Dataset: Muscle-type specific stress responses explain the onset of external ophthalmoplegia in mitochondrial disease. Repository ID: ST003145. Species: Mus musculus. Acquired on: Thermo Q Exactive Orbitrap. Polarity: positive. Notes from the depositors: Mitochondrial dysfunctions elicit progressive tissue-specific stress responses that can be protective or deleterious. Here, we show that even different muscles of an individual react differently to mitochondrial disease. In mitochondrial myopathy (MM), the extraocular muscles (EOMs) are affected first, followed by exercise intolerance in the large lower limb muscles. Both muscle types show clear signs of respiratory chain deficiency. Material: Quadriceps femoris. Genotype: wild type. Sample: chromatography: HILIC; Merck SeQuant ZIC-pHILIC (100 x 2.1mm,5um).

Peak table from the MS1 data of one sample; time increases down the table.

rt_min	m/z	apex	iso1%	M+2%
3.85	140.082	6.8e5	-	-
3.85	208.133	6.7e5	-	-
3.85	124.039	6.5e5	-	-
3.85	168.066	6.1e5	-	-
3.85	464.883	5.3e5	-	-
3.85	138.066	4.8e5	-	-
3.85	147.998	4.6e5	-	-
3.85	208.939	4.0e5	-	-
3.85	104.008	3.7e5	-	-
3.85	95.060	2.9e5	-	-
3.85	112.087	2.4e5	-	-
3.85	117.102	1.5e5	-	-
3.85	150.077	1.3e5	-	-
3.87	178.053	3.5e5	-	-
3.87	162.113	2.1e5	-	-
3.87	212.033	1.7e5	-	-
3.87	170.950	1.4e5	-	-
3.87	214.991	1.3e5	-	-
3.89	106.086	1.6e6	-	-
3.89	526.883	5.9e5	-	-
3.89	486.865	3.5e5	-	-
3.89	247.129	2.6e5	-	-
3.89	178.045	2.6e5	-	-
3.89	141.004	2.5e5	-	-
3.89	338.342	2.1e5	-	-
3.89	235.921	2.1e5	-	-
3.89	150.055	1.9e5	-	-
3.89	208.002	1.8e5	-	-
3.89	243.037	1.4e5	-	-
3.90	156.063	2.5e6	6	-
3.90	174.113	1.6e6	8	-
3.90	116.071	1.5e6	6	-
3.90	224.128	1.4e6	-	-
3.90	160.097	1.1e6	13	-
3.90	196.094	5.1e5	-	-
3.90	222.113	4.6e5	12	-
3.90	128.948	3.9e5	-	-
3.90	139.073	3.3e5	-	-
3.90	290.196	2.6e5	-	-
3.90	187.108	2.4e5	-	-
3.90	353.353	2.3e5	-	-
3.90	258.279	2.3e5	-	-
3.90	138.055	2.3e5	-	-
3.90	302.150	2.2e5	-	-
3.90	331.209	2.1e5	-	-
3.90	274.187	1.8e5	-	-
3.90	199.073	1.7e5	-	-
3.90	403.067	1.6e5	-	-
3.90	221.055	1.3e5	-	-
3.92	156.102	1.1e6	13	-
3.92	139.076	4.4e5	-	-
3.92	151.062	4.1e5	-	-
3.92	164.038	2.9e5	-	-
3.92	252.109	2.2e5	-	-
3.92	246.145	1.7e5	-	-
3.92	157.086	1.7e5	-	-
3.92	143.082	1.7e5	-	-
3.92	180.088	1.7e5	-	-
3.94	249.145	1.5e6	13	-
3.94	266.139	9.8e5	14	-
3.94	178.107	5.5e5	-	-
3.94	130.958	4.0e5	-	-
3.94	214.155	3.8e5	-	-
3.94	109.032	2.3e5	-	-
3.94	203.223	2.0e5	-	-
3.94	136.039	1.4e5	-	-
3.94	229.984	1.4e5	-	-
3.94	194.048	1.3e5	-	-
3.96	169.061	2.1e6	11	-
3.96	121.051	2.0e6	5	-
3.96	142.086	1.0e6	8	-
3.96	402.883	7.6e5	-	-
3.96	59.061	7.4e5	-	-
3.96	296.170	7.0e5	16	-
3.96	359.104	5.9e5	20	-
3.96	195.124	5.5e5	-	-
3.96	72.081	4.9e5	-	-
3.96	147.077	2.9e5	-	-
3.96	129.079	2.5e5	-	-
3.96	201.011	2.5e5	-	-
3.96	212.103	2.0e5	-	-
3.96	67.029	1.3e5	-	-
3.98	215.125	2.6e5	-	-
3.98	277.176	1.6e5	-	-
4.00	340.882	1.9e6	-	-
4.00	424.864	2.8e5	-	-
4.00	632.847	1.5e5	-	-
4.00	570.847	1.4e5	-	-
4.02	162.058	1.9e6	8	5
4.02	211.119	1.4e6	13	6
4.02	358.893	2.3e5	-	-
4.02	442.901	2.1e5	-	-
4.02	137.046	2.1e5	-	-
4.04	283.140	8.2e5	13	-
4.04	181.053	3.9e5	-	-
4.04	172.133	2.4e5	-	-
4.04	446.846	2.3e5	-	-
4.04	85.028	1.8e5	-	-
4.04	158.081	1.8e5	-	-
4.04	203.035	1.5e5	-	-
4.04	139.123	1.3e5	-	-
4.06	128.959	3.9e5	-	-
4.06	206.081	3.3e5	-	-
4.06	217.118	2.9e5	-	-
4.06	92.017	1.6e5	-	-
4.06	71.049	1.4e5	-	-
4.06	361.045	1.3e5	-	-
4.08	69.045	2.8e6	-	-
4.08	378.071	2.8e5	-	-
4.08	304.300	2.2e5	31	-
4.08	113.071	2.2e5	-	-
4.08	151.097	1.6e5	-	-
4.08	429.196	1.6e5	-	-
4.08	128.992	1.3e5	-	-
4.10	104.071	1.7e6	-	-
4.10	163.133	3.1e5	-	-
4.10	102.055	2.7e5	-	-
4.10	169.950	1.7e5	-	-
4.10	241.091	1.4e5	-	-
4.12	232.142	5.5e5	-	-
4.12	128.949	4.6e5	-	-
4.12	232.164	4.4e5	-	-
4.12	232.170	2.3e5	-	-
4.12	144.102	1.8e5	-	-
4.14	273.046	9.7e5	11	-
4.14	313.038	5.4e5	-	-
4.14	273.167	3.5e5	-	-
4.14	379.010	1.8e5	-	-
4.14	286.104	1.5e5	-	-
4.16	148.043	5.1e5	-	-
4.16	173.081	4.6e5	-	-
4.16	85.028	3.1e5	-	-
4.16	233.152	2.4e5	-	-
4.16	156.949	2.1e5	-	-
4.16	254.136	1.9e5	-	-
4.16	190.954	1.6e5	-	-
4.16	140.082	1.4e5	-	-
4.18	172.097	3.1e5	-	-
4.18	179.093	1.9e5	-	-
4.18	198.185	1.9e5	-	-
4.18	209.154	1.6e5	-	-
4.20	106.972	2.0e6	-	-
4.20	423.096	9.3e5	17	-
4.20	74.060	4.9e5	-	-
4.20	261.181	2.3e5	-	-
4.20	148.982	1.9e5	-	-
4.20	467.060	1.8e5	-	-
4.22	190.107	5.5e5	-	-
4.22	134.060	3.9e5	-	-
4.22	445.078	3.6e5	-	-
4.22	303.138	2.6e5	-	-
4.22	58.065	2.5e5	-	-
4.22	75.055	2.4e5	-	-
4.22	124.112	2.1e5	-	-
4.22	181.064	1.7e5	-	-
4.22	216.067	1.6e5	-	-
4.22	245.096	1.5e5	-	-
4.22	202.144	1.5e5	-	-
4.22	287.117	1.4e5	-	-
4.22	254.946	1.3e5	-	-
4.24	401.114	2.5e6	15	4
4.24	110.060	5.9e5	-	-
4.24	311.127	3.9e5	28	-
4.24	242.113	3.5e5	-	-
4.24	333.109	2.4e5	-	-
4.24	257.981	2.1e5	-	-
4.24	416.212	1.9e5	-	-
4.24	329.005	1.8e5	-	-
4.26	99.055	1.8e5	-	-
4.26	376.223	1.4e5	-	-
4.26	150.078	1.4e5	-	-
4.26	410.039	1.3e5	-	-
4.28	122.081	6.0e5	-	-
4.28	185.100	3.0e5	-	-
4.28	195.077	2.7e5	-	-
4.28	175.108	2.5e5	-	-
4.28	218.046	2.0e5	-	-
4.28	234.134	1.7e5	-	-
4.29	304.075	1.5e6	10	-
4.29	86.096	1.1e6	6	-
4.29	194.085	6.3e5	-	-
4.29	214.090	4.2e5	-	-
4.29	454.028	2.9e5	-	-
4.29	176.038	2.8e5	-	-
4.29	186.113	2.6e5	-	-
4.29	138.022	1.5e5	-	-
4.29	72.044	1.5e5	-	-
4.31	370.046	8.6e5	10	-
4.31	139.048	3.2e5	-	-
4.31	100.039	2.9e5	-	-
4.31	217.108	2.6e5	-	-
4.31	210.043	2.3e5	-	-
4.31	432.047	2.3e5	-	-
4.31	380.976	2.3e5	-	-
4.31	392.028	2.2e5	-	-
4.31	98.024	2.1e5	-	-
4.31	402.958	2.0e5	-	-
4.31	309.184	1.7e5	-	-
4.31	240.028	1.6e5	-	-
4.33	196.064	5.4e5	10	-
